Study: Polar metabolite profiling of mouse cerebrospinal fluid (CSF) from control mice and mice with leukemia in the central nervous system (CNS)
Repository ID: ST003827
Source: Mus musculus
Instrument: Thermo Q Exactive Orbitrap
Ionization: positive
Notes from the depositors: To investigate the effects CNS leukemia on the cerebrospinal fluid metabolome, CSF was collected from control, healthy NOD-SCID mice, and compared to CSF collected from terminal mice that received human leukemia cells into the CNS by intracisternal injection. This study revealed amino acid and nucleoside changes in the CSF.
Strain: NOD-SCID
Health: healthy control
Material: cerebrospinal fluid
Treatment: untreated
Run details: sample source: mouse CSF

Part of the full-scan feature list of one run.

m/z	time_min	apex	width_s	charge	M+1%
482.904	3.71	1.1e6	29	-	-
479.944	3.71	1.1e6	51	-	-
113.104	3.71	8.6e5	16	-	-
289.072	3.71	5.3e5	8	-	-
846.903	3.71	5.1e5	17	-	-
204.123	3.71	4.3e5	56	-	-
572.008	3.71	3.0e5	16	-	-
113.039	3.74	7.2e5	14	-	-
167.154	3.74	3.8e5	25	-	-
375.091	3.74	3.0e5	43	-	-
248.076	3.76	1.0e6	21	-	-
268.049	3.76	8.4e5	11	-	-
251.083	3.76	5.2e5	13	-	-
560.041	3.76	4.0e5	48	-	-
206.092	3.76	3.2e5	29	-	-
173.044	3.76	2.5e5	29	-	-
234.011	3.76	2.5e5	16	-	-
122.071	3.76	2.1e5	13	-	-
99.055	3.79	1.9e6	16	-	-
873.920	3.79	1.5e6	32	1	43
291.070	3.79	9.6e5	44	-	-
125.082	3.79	5.9e5	14	-	-
113.023	3.79	5.2e5	14	-	-
141.102	3.79	4.5e5	14	-	-
286.072	3.79	4.0e5	13	-	-
157.030	3.79	3.8e5	10	-	-
312.129	3.79	3.0e5	21	-	-
393.285	3.79	2.1e5	21	-	-
194.045	3.79	1.8e5	35	-	-
235.007	3.82	9.4e5	16	-	-
219.134	3.82	4.8e5	33	-	-
382.069	3.82	4.5e5	41	-	-
395.088	3.82	3.8e5	13	-	-
268.117	3.82	3.0e5	43	-	-
229.190	3.82	2.9e5	16	-	-
428.950	3.82	2.4e5	41	-	-
374.107	3.82	2.4e5	19	-	-
847.904	3.82	2.3e5	13	-	-
390.045	3.82	2.2e5	8	-	-
523.954	3.82	2.2e5	14	-	-
284.123	3.82	2.0e5	54	-	-
476.306	3.82	1.9e5	11	-	-
121.039	3.84	1.8e6	21	-	-
115.039	3.84	1.7e6	17	-	-
150.055	3.84	1.5e6	19	-	-
158.190	3.84	7.9e5	24	-	-
127.050	3.84	7.6e5	19	-	-
182.117	3.84	4.8e5	21	-	-
207.076	3.84	3.9e5	35	-	-
122.060	3.84	3.1e5	32	-	-
229.064	3.84	2.9e5	21	-	-
252.034	3.84	2.4e5	16	-	-
359.107	3.84	2.1e5	33	-	-
194.092	3.84	2.0e5	30	-	-
312.118	3.84	1.8e5	32	-	-
170.092	3.87	5.5e5	22	-	-
118.050	3.87	3.9e5	57	-	-
182.190	3.87	3.2e5	25	-	-
213.058	3.87	2.9e5	52	-	-
211.140	3.87	2.8e5	32	-	-
197.128	3.87	2.5e5	27	-	-
144.078	3.87	2.5e5	13	-	-
278.144	3.87	2.4e5	35	-	-
325.102	3.87	2.3e5	49	-	-
139.039	3.87	1.9e5	16	-	-
231.097	3.90	1.4e6	51	-	-
229.118	3.90	8.4e5	57	-	-
449.967	3.90	5.7e5	60	-	-
187.060	3.90	5.7e5	14	-	-
192.123	3.90	5.3e5	57	-	-
369.092	3.90	2.6e5	49	-	-
185.055	3.90	2.5e5	19	-	-
276.195	3.90	2.3e5	38	-	-
257.046	3.90	2.1e5	8	-	-
156.102	3.90	1.9e5	54	-	-
214.155	3.92	1.6e6	38	-	-
215.066	3.92	5.2e5	52	-	-
161.092	3.92	4.2e5	21	-	-
197.055	3.92	4.0e5	19	-	-
200.103	3.92	3.3e5	25	-	-
260.123	3.92	2.3e5	8	-	-
328.102	3.92	2.2e5	67	-	-
326.086	3.92	2.2e5	27	-	-
278.122	3.92	2.1e5	13	-	-
115.123	3.92	1.8e5	33	-	-
214.090	3.95	8.2e5	43	-	-
275.075	3.95	2.7e5	19	-	-
203.074	3.95	2.0e5	17	-	-
272.123	3.95	1.9e5	16	-	-
448.975	3.97	1.8e6	65	-	-
240.086	3.97	1.3e6	21	-	-
257.065	3.97	8.9e5	35	-	-
189.087	3.97	7.1e5	22	-	-
234.133	3.97	6.6e5	59	-	-
231.133	3.97	6.5e5	57	-	-
445.951	3.97	5.7e5	52	-	-
345.081	3.97	5.3e5	41	-	-
362.228	3.97	3.5e5	73	-	-
334.196	3.97	3.4e5	70	-	-
132.102	3.97	2.8e5	25	-	-
205.133	3.97	2.8e5	17	-	-
445.935	3.97	2.8e5	24	-	-
232.117	3.97	2.5e5	30	-	-
411.943	3.97	2.3e5	38	-	-
247.128	3.97	2.0e5	21	-	-
219.097	3.97	1.9e5	16	-	-
241.149	4.00	3.9e5	24	-	-
210.123	4.00	2.9e5	25	-	-
175.082	4.00	2.8e5	11	-	-
114.055	4.03	1.3e6	30	-	-
257.090	4.03	7.5e5	71	-	-
257.087	4.03	5.6e5	55	-	-
247.081	4.03	2.8e5	54	-	-
172.116	4.03	2.6e5	74	-	-
186.123	4.03	2.5e5	40	-	-
302.170	4.03	2.5e5	51	-	-
260.112	4.03	2.4e5	43	-	-
223.071	4.03	2.0e5	67	-	-
268.103	4.05	1.3e6	22	-	-
160.133	4.05	8.8e5	22	-	-
404.118	4.05	7.4e5	36	-	-
475.011	4.05	6.5e5	40	-	-
172.052	4.05	5.7e5	10	-	-
226.071	4.05	4.4e5	108	-	-
172.066	4.05	4.4e5	16	-	-
173.057	4.05	3.7e5	17	-	-
254.113	4.05	2.4e5	44	-	-
258.115	4.05	2.0e5	13	-	-
231.069	4.05	2.0e5	16	-	-
200.091	4.08	2.5e6	30	1	10
139.050	4.08	1.9e6	25	-	-
431.783	4.08	3.1e5	54	-	-
217.081	4.11	1.4e6	52	-	-
252.107	4.11	1.3e6	25	-	-
302.086	4.11	5.0e5	49	-	-
290.149	4.11	4.1e5	25	-	-
301.138	4.11	3.6e5	22	-	-
256.966	4.11	2.2e5	32	-	-
218.065	4.11	2.2e5	52	-	-
74.060	4.13	1.7e6	17	-	-
151.086	4.13	8.8e5	81	-	-
112.050	4.13	3.0e5	22	-	-
232.027	4.13	2.5e5	14	-	-
172.000	4.13	1.9e5	10	-	-
270.096	4.16	2.5e6	24	1	17
230.065	4.16	2.1e6	24	-	-
258.073	4.16	6.7e5	62	-	-
300.071	4.16	6.0e5	32	-	-
209.102	4.16	3.6e5	71	-	-
843.945	4.16	2.5e5	55	-	-
228.105	4.16	2.3e5	19	-	-
502.003	4.16	1.9e5	6	-	-
290.170	4.19	2.2e6	43	-	-
410.940	4.19	1.3e6	59	-	-
258.144	4.19	9.9e5	57	-	-
341.097	4.19	8.5e5	84	-	-
445.945	4.19	6.0e5	65	-	-
361.207	4.19	3.8e5	55	-	-
446.018	4.19	2.4e5	41	-	-
168.113	4.19	2.2e5	19	-	-
210.076	4.19	1.8e5	54	-	-
138.055	4.21	2.1e6	16	-	-
143.075	4.21	6.7e5	6	-	-
184.206	4.21	6.5e5	24	-	-
289.055	4.21	3.6e5	14	-	-
206.083	4.21	2.6e5	24	-	-
287.140	4.24	5.6e5	24	-	-
842.950	4.24	3.4e5	43	-	-
331.130	4.24	2.8e5	16	-	-
280.157	4.26	4.7e5	29	-	-
282.060	4.26	3.6e5	35	-	-
295.149	4.26	3.0e5	22	-	-
143.035	4.26	3.0e5	14	-	-
314.091	4.26	2.0e5	10	-	-
143.075	4.29	1.3e6	14	-	-
242.065	4.29	7.2e5	54	-	-
143.089	4.29	4.9e5	22	-	-
291.154	4.29	4.8e5	29	-	-
126.066	4.29	3.5e5	24	-	-
355.074	4.29	2.8e5	17	-	-
204.058	4.29	2.8e5	25	-	-
357.128	4.29	2.4e5	44	-	-
370.177	4.29	2.1e5	16	-	-
185.044	4.32	6.5e5	24	-	-
143.127	4.32	4.4e5	17	-	-
214.118	4.32	3.4e5	51	-	-
145.088	4.32	3.1e5	22	-	-
257.187	4.32	2.0e5	19	-	-
271.092	4.34	1.0e6	40	-	-
260.076	4.34	6.8e5	97	-	-
816.929	4.34	5.1e5	106	-	-
262.200	4.34	3.7e5	13	-	-
254.065	4.34	2.9e5	73	-	-
169.069	4.34	2.6e5	19	-	-
222.079	4.34	2.2e5	27	-	-
222.122	4.34	2.2e5	38	-	-
80.049	4.34	2.0e5	36	-	-
287.075	4.37	8.9e5	13	-	-
303.070	4.37	7.0e5	24	-	-
157.049	4.37	6.0e5	21	-	-
